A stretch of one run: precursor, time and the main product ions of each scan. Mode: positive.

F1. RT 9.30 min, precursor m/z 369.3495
369.3495[999],367.1556[164],339.1755[180],326.1849[172],323.1494[168],173.1384[272],161.1327[184],159.9709[188],147.1134[244],105.0675[172].

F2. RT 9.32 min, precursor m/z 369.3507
369.3535[999],367.1835[195],321.1523[202],285.1267[144],215.1861[137],215.1612[162],162.9719[137],147.1149[188],135.1136[252],123.1172[177].

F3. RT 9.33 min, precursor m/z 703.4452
703.4533[163],559.3983[137],431.1950[283],414.8804[120],354.3111[129],230.1495[106],229.1560[999],184.0715[867],133.1048[163],124.9970[157].

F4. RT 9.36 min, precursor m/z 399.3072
399.3058[999],383.9980[87],379.3127[112],253.8861[76],234.7596[109],214.0203[78],181.0892[95],150.0916[84],125.0321[76],118.9242[98].

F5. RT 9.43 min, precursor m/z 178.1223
178.1194[999],165.0867[46],163.1100[96],159.9626[132],150.1006[71],149.0646[64],135.9239[114],119.0458[263].

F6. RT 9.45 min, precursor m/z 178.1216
178.1199[999],159.9816[111],154.9351[119],153.9419[54],135.9120[101],128.9514[137],119.0511[349].

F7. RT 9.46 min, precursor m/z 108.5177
98.0212[606],96.0098[999],89.9335[229].

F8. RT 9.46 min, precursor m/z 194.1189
194.1149[999],171.9430[85],163.0893[94],153.0822[70],150.9876[103],149.0138[125],135.0402[134],131.9511[70],116.9649[67],81.0727[103].

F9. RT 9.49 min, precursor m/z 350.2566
350.2566[999],332.2198[76],331.2118[325],313.2044[217],231.1404[241],223.0482[153],149.0098[102],121.0327[135],112.0300[240],95.0864[135].

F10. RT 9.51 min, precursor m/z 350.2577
350.2587[999],332.2252[56],331.2162[250],313.2032[188],295.1919[57],231.1454[266],223.0486[158],149.0126[223],131.0004[79],112.0291[396].

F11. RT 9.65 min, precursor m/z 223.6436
222.1100[302],212.1338[999],203.1243[297],202.8791[213],200.9700[326],185.1238[193],182.9741[183],160.9886[173],131.0016[198],122.0234[173].

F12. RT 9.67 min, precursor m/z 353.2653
353.2639[999],351.2556[95],351.2312[129],332.2086[36],313.1615[49],293.2491[37],210.9471[33],132.9732[32],85.1024[40],81.0698[38].

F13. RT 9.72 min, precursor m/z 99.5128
97.0102[999],96.0081[280],89.0067[248],88.0095[480].

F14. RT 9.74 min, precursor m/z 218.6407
217.1066[146],216.1358[133],207.1299[999],167.0227[223],149.0122[557],135.1198[80],131.0029[350],109.1008[107],98.9760[95],81.0689[146].

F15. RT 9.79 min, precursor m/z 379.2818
379.2811[999],377.3208[64],377.2709[160],376.7728[157],361.2033[41],344.1984[45],333.2494[41],331.2009[45],225.0303[43],149.0092[45].

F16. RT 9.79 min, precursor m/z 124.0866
124.0867[999],107.0603[47].

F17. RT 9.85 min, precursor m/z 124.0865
124.0854[999],115.9632[29],108.9611[33],83.0613[44].

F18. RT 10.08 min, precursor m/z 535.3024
535.3035[999],533.7468[41],533.3755[120],532.3871[45],532.3569[46],498.2869[56],497.2752[144],397.3652[80],147.1173[55],142.0272[131].

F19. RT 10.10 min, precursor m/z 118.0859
118.0861[999],94.9453[79].

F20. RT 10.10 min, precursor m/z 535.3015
535.3032[999],533.3892[175],532.3810[123],498.2890[91],497.2820[385],475.2887[107],401.3447[89],356.2059[91],142.0297[212],85.1060[96].

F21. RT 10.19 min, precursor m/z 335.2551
335.2544[999],229.0795[93],227.1676[93],221.2222[81],206.1521[81],205.1426[78],165.0264[121],149.0145[84],109.0987[96],80.0611[99].

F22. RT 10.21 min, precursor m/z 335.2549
335.2553[999],333.2729[79],333.2067[66],317.3069[70],241.9099[40],224.1503[58],205.1395[80],196.1412[94],195.9524[44],149.0107[50].

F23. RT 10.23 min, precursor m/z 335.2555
333.1736[836],333.0953[999],318.1555[612],315.2220[530],299.2237[612],280.2280[489],272.9436[754],270.8535[734],149.1309[652],93.0217[714].

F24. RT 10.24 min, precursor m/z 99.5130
98.0072[279],97.0133[301],96.0094[301],89.0015[204],88.0242[376],88.0048[999],87.0071[387].

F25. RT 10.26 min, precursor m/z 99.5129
97.0441[156],97.0099[900],92.9385[170],88.0050[999],87.0066[347].

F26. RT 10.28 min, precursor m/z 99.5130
97.0120[380],93.0598[305],88.0057[999],87.0060[140].

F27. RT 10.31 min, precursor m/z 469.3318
467.5584[182],467.3006[266],428.7299[153],273.1223[138],263.1470[172],240.8313[143],187.0352[999],158.0835[182],119.0880[157],89.0603[187].

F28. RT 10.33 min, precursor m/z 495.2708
495.2756[999],493.3305[255],492.3155[206],475.3986[187],475.3800[171],472.1351[161],467.1217[187],431.0962[180],299.2355[135],298.9872[145].

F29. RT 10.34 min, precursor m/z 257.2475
257.2457[999],253.1323[38],239.1429[44],212.9042[41],150.9734[36],117.9636[36],117.0905[49],103.0737[74],101.0597[66],89.0586[67].

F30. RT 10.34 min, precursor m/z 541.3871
541.3860[999],539.3715[257],539.3157[43],538.3242[86],523.3636[60],474.1273[45],318.2158[76],317.9997[51],290.1847[41],246.1545[53].

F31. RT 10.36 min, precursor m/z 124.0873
124.0858[999],124.0389[342],124.0047[75],123.9647[56],123.0964[281],123.0762[73],123.0567[96].

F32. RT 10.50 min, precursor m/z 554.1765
373.0950[170],372.1041[376],371.1007[999],357.0655[188],355.0681[611],299.0596[562],285.0079[264],225.0429[697],223.0628[767],207.0305[192].

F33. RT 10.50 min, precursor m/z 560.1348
560.1359[999],558.4626[108],558.3857[199],557.4373[113],557.3781[492],374.0920[163],373.0893[80],358.0787[147],357.0657[80],300.0590[105].

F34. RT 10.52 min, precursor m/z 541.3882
541.3849[999],539.3672[269],538.4033[51],523.3806[51],373.0969[57],372.1049[54],318.2217[57],290.1822[40],262.1483[80],187.1150[39].

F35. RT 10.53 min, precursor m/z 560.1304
560.1354[842],558.4154[150],558.3798[434],557.4514[199],557.3775[999],541.4040[121],540.4681[130],457.1161[110],377.2996[105],374.0970[145].

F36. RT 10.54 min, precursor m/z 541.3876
541.3887[999],539.3669[147],538.3730[57],523.3726[33],372.1012[53],320.2399[31],318.2155[104],290.2019[32],244.1441[31],227.0387[33].

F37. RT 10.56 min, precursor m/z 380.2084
359.1880[752],357.1933[802],339.1801[999],203.0187[606],199.0216[556],190.9969[276],189.0038[886],185.0118[435],176.9845[301],174.9900[305].

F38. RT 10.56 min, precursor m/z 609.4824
607.4510[40],607.4077[51],607.3088[36],606.4415[77],606.3931[68],328.2312[293],327.2270[999],224.1661[29],184.0714[32],151.1103[32].

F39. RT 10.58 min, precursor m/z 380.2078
357.1934[999],341.1731[227],339.1821[642],337.1665[231],205.9851[159],203.0185[206],191.0023[216],189.0052[386],174.9870[242],155.0033[159].

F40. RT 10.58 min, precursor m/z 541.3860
541.3850[999],539.3696[581],538.3623[48],523.3880[58],401.2906[48],400.4581[50],390.7557[46],262.1529[77],221.1313[48],138.0573[50].

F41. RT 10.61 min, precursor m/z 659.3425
659.3464[999],657.8412[143],657.5031[158],381.0325[100],366.1411[500],278.9979[143],204.0860[153],186.0783[98],144.0661[145],138.0577[105].

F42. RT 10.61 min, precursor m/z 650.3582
650.3602[999],648.4556[145],647.3740[113],569.8476[143],569.3516[119],510.4844[159],488.3183[109],365.1041[182],264.2677[105],213.1257[125].

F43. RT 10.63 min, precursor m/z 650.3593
650.3610[999],648.4799[87],647.4335[134],511.4949[78],510.4940[75],468.3003[135],386.7670[112],265.2550[77],261.0295[78],213.1257[117].

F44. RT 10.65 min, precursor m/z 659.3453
659.3508[999],657.4640[304],366.1364[719],279.0027[185],260.0079[152],236.9908[231],204.0836[255],187.1482[173],186.0751[446],126.0547[155].

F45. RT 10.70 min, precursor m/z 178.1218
178.1198[999],173.9423[48],171.9278[38],155.9731[48],135.9246[114],119.0545[79],118.0696[57],91.0591[83],81.0701[62].

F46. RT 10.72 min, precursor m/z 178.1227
178.1242[999],173.9467[105],160.0105[75],153.9384[68],143.0840[58],135.9228[65],135.0554[82],122.9083[109],122.0735[54],119.0471[245].

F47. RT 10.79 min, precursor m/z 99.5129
98.0094[481],97.0119[542],92.9513[345],88.0093[999],79.0005[345].

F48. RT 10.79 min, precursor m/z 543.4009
543.4019[999],541.3814[823],541.3338[92],540.3902[146],431.3333[89],281.1016[89],219.1269[162],208.1107[89],191.1807[100],142.9393[89].

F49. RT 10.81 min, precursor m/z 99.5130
98.0082[754],97.0106[999],89.0021[550],88.0274[428],88.0043[805].

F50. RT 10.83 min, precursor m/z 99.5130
97.0105[965],92.9483[175],89.0088[290],88.9909[149],88.0076[999].

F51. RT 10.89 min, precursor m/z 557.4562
557.4541[999],555.4407[142],555.4009[136],554.4213[126],439.3275[142],415.2595[136],185.0451[109],184.0738[165],161.1297[109],116.0690[126].

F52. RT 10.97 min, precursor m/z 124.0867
124.0862[999],115.9636[28].

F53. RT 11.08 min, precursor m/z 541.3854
541.3850[999],539.4228[68],539.3746[203],521.3708[37],329.1764[41],300.2858[51],234.1201[86],197.0828[44],191.1008[97],161.0471[38].

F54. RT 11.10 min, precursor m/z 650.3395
650.3429[999],647.4286[158],367.1437[189],366.1430[467],279.0014[291],264.2663[476],252.2705[249],204.0883[351],186.0743[391],144.0660[233].

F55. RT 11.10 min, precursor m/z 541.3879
541.3848[999],539.3771[97],523.3726[47],343.2604[47],302.2147[54],290.1839[60],262.1507[60],159.0795[68],153.0959[42],129.1091[46].

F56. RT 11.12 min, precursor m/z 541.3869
541.3876[999],539.3754[127],330.4073[51],318.2169[46],299.0584[59],282.3065[44],217.0926[61],198.9615[47],189.1158[52],121.1085[93].

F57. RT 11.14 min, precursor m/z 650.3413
650.3493[999],647.4494[290],647.3919[363],366.1361[764],279.0069[474],265.2701[316],264.2665[824],204.0840[508],186.0747[580],126.0533[397].

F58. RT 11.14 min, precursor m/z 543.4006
543.3990[648],541.3857[999],541.3267[122],540.5457[50],540.4139[44],446.8525[54],435.3453[41],285.2964[50],191.1045[48],163.0709[60].

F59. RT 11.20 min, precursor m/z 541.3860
541.3871[999],539.3679[67],538.5385[45],538.3772[45],520.5195[47],520.4087[44],370.0455[53],300.2801[53],248.0981[47],187.1040[55].

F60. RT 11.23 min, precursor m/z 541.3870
541.3868[999],539.3730[106],493.3027[44],374.3182[47],374.2904[33],373.8013[77],373.2942[134],366.2860[29],290.1839[46],282.2832[32].

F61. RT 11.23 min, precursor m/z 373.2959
373.3011[999],371.2251[135],355.2647[138],346.1522[159],236.1431[99],217.0287[112],205.0336[140],166.9814[180],158.0029[101],132.9581[120].

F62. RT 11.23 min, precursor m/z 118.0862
118.0862[999],94.9458[51].

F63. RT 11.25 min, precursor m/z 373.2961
373.2981[999],331.9198[148],218.0402[179],205.0386[165],203.0238[165],189.0150[103],165.0177[100],135.9691[100],85.1069[127],75.0449[141].

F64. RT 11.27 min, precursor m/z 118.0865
118.0854[999],92.9500[59].

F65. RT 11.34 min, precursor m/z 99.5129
98.0113[242],97.0119[999],92.9520[222],88.0053[515],87.9764[303].

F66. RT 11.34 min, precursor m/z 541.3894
539.4453[648],539.3712[964],538.5364[999],527.4047[613],499.3745[823],371.1770[578],282.2835[946],275.9068[789],217.0808[578],148.0777[561].

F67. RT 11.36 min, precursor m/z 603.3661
603.3654[999],601.4791[122],601.4178[153],600.4694[185],600.4066[75],537.4311[70],431.7789[71],365.2645[65],334.2418[125],277.2031[71].

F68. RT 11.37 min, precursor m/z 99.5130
97.0095[999],92.9504[368],88.0065[576].

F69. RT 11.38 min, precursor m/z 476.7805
476.7841[999],475.2027[157],435.8102[157],329.2488[171],282.2551[153],212.0252[157],178.9848[171],123.1259[185],91.0405[227],85.0532[190].

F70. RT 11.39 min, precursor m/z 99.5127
99.5139[648],97.0096[999],88.5050[143],88.0060[599].

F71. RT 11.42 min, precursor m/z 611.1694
609.3337[515],608.4673[169],445.1167[246],373.0997[354],371.1066[675],355.0688[999],299.0617[221],285.0065[208],225.0407[224],223.0595[160].

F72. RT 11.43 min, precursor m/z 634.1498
634.1499[999],632.4412[107],631.4583[133],631.3757[107],501.4934[99],374.1057[241],372.0978[137],352.1537[114],321.2855[114],287.0150[118].

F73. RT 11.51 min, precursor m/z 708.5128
705.5685[292],705.4391[269],663.4574[824],608.3771[240],607.4017[827],551.3275[282],495.2641[409],383.1359[344],327.0773[246],184.0721[999].

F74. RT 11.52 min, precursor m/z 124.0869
124.0871[999],83.0677[29].

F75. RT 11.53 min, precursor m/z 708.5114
708.5132[999],706.4894[338],664.4543[283],663.4448[595],607.3876[421],551.3369[306],495.2614[659],439.2024[263],383.1407[274],184.0737[543].

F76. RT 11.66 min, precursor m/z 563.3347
563.3411[475],561.4884[999],561.4060[279],560.4790[276],560.3933[190],548.5401[227],543.4861[150],334.2569[187],282.2739[219],184.8895[164].

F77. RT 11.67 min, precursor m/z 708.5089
708.5125[999],664.4653[315],663.4594[494],608.3985[260],607.3901[330],551.3259[584],496.2635[247],495.2715[539],439.2054[344],184.0748[242].

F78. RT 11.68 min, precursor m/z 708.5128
708.5084[999],664.4633[392],663.4559[755],607.3892[506],551.3286[523],496.2676[149],495.2658[860],439.2025[503],383.1385[256],184.0747[213].

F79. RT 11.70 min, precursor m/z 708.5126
708.5117[999],664.4616[264],663.4526[958],607.3882[617],552.3315[256],551.3281[624],496.2692[356],495.2641[616],439.2020[336],383.1370[205].

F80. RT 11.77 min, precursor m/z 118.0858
118.0864[999],106.0105[63].

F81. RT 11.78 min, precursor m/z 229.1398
229.1407[999],189.1147[98],186.9799[81],184.8979[51],174.9623[67],169.1112[111],165.9607[74],163.9661[98],116.9518[61].

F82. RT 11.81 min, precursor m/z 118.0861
118.0849[999],94.9433[120].

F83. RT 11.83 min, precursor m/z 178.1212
178.1206[999],138.0903[73],137.9228[58],119.0482[193],95.0582[105].

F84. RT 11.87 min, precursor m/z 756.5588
756.5595[999],755.0408[19],754.5665[20],753.5312[20],576.5015[16],502.3472[19],409.2704[12],337.2871[12],184.0722[148],124.9998[12].

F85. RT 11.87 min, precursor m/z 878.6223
861.6141[211],860.6133[321],554.5132[202],537.5070[313],536.5065[559],518.4902[429],282.2779[178],265.2697[216],264.2678[999],252.2670[236].

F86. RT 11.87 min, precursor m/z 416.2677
405.7569[223],405.2572[372],404.7595[698],397.7592[177],397.2472[152],396.7490[344],396.2520[382],395.7502[999],230.0303[202],156.0329[143].

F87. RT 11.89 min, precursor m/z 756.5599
756.5596[999],755.0414[29],753.5645[22],563.3839[31],505.3363[22],331.2283[17],273.1791[16],184.0730[302],137.1379[16],117.0896[20].

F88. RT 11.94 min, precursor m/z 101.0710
101.0692[999],97.5121[116],92.3643[47].

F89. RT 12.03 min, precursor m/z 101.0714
101.0711[999],89.0010[33].

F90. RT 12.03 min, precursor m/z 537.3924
537.3932[999],535.4256[39],535.3745[48],519.4391[60],300.2892[40],295.2481[46],282.2762[65],259.1628[73],258.1579[389],173.0932[194].

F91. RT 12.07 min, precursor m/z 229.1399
229.1396[999],211.1199[109],160.1129[149],151.1228[149],145.9544[55],142.9915[119],130.9641[89].

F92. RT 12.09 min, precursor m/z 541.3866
541.3853[999],539.4209[69],539.3735[74],539.3467[78],538.3102[57],526.4744[93],523.4553[83],484.3559[69],173.0878[55],157.0829[59].

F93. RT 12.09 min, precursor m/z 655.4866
655.4956[999],653.4793[242],652.4326[76],585.4913[76],512.6821[95],452.7127[76],380.2012[78],240.1736[88],195.0339[73],194.9945[93].

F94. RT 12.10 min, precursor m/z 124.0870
124.0864[999],83.0634[10].

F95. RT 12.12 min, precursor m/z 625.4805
625.4787[999],623.4590[424],623.4041[184],622.4565[130],607.4227[68],561.4778[71],528.4944[70],371.1142[70],318.2134[191],275.1620[87].

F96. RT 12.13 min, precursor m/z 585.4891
585.4821[999],583.4493[529],582.4465[151],541.4974[104],335.2112[126],251.1967[104],221.2261[121],167.1023[180],145.0999[136],121.1004[136].

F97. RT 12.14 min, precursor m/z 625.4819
625.4764[999],623.4567[219],623.4019[104],622.3866[42],622.0294[46],607.4668[92],371.1006[75],346.2539[56],331.8220[56],252.1879[50].

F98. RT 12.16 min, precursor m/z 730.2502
730.2564[219],728.5539[288],728.4777[243],728.0130[193],727.9545[216],727.4716[999],420.2810[125],371.1023[127],363.2966[148],184.0708[279].

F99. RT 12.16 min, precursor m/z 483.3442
483.3432[999],481.3680[99],481.3215[111],468.3361[90],468.3125[114],458.2526[80],267.2753[80],265.2180[85],256.0501[106],155.0308[97].

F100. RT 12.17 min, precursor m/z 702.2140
445.1231[519],430.0880[251],429.0891[272],371.1003[999],359.0289[416],355.0713[773],299.0609[710],297.0821[334],225.0436[273],223.0612[496].

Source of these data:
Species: Mus musculus
MS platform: maXis
Preparation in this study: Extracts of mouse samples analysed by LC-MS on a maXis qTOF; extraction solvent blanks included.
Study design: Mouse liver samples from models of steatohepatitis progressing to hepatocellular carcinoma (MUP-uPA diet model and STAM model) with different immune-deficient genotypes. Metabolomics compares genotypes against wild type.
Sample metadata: genotype: wild type; model: MUP-uPA
Dataset: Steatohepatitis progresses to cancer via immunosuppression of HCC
